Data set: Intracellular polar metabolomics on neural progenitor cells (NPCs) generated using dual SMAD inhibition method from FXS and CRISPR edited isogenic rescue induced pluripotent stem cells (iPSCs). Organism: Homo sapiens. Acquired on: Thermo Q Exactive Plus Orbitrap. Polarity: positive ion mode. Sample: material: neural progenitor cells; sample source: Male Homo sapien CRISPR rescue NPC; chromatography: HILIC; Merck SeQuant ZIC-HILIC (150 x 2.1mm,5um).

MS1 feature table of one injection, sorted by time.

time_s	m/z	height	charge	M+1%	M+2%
679	306.093	2.6e5	-	-	-
679	546.987	1.2e5	-	-	-
679	263.087	8.4e4	-	-	-
679	266.123	5.3e4	-	-	-
679	543.958	4.6e4	-	-	-
680	167.154	8.6e4	-	-	-
680	137.107	6.5e4	-	-	-
680	174.103	6.3e4	-	-	-
680	237.123	6.3e4	-	-	-
680	603.938	5.9e4	-	-	-
680	184.108	5.5e4	-	-	-
680	100.051	5.5e4	-	-	-
680	110.073	4.4e4	-	-	-
680	89.055	3.8e4	-	-	-
682	316.190	9.9e4	-	-	-
682	168.113	6.5e4	-	-	-
682	220.133	6.5e4	-	-	-
682	113.035	5.0e4	-	-	-
683	527.943	6.2e4	-	-	-
684	112.051	4.1e5	-	-	-
684	152.118	2.6e5	-	-	-
684	144.138	1.7e5	-	-	-
684	170.129	1.0e5	-	-	-
684	218.129	9.5e4	-	-	-
684	91.054	9.3e4	-	-	-
684	190.097	6.1e4	-	-	-
684	214.107	5.6e4	-	-	-
687	232.082	5.9e4	-	-	-
687	208.108	5.5e4	-	-	-
687	176.071	5.0e4	-	-	-
687	212.084	4.4e4	-	-	-
689	127.087	4.7e5	-	-	-
689	168.102	6.2e4	-	-	-
689	105.106	5.9e4	-	-	-
689	134.118	5.7e4	-	-	-
689	177.066	5.6e4	-	-	-
689	177.095	5.6e4	-	-	-
689	417.376	5.5e4	-	-	-
689	116.127	4.5e4	-	-	-
689	188.139	4.4e4	-	-	-
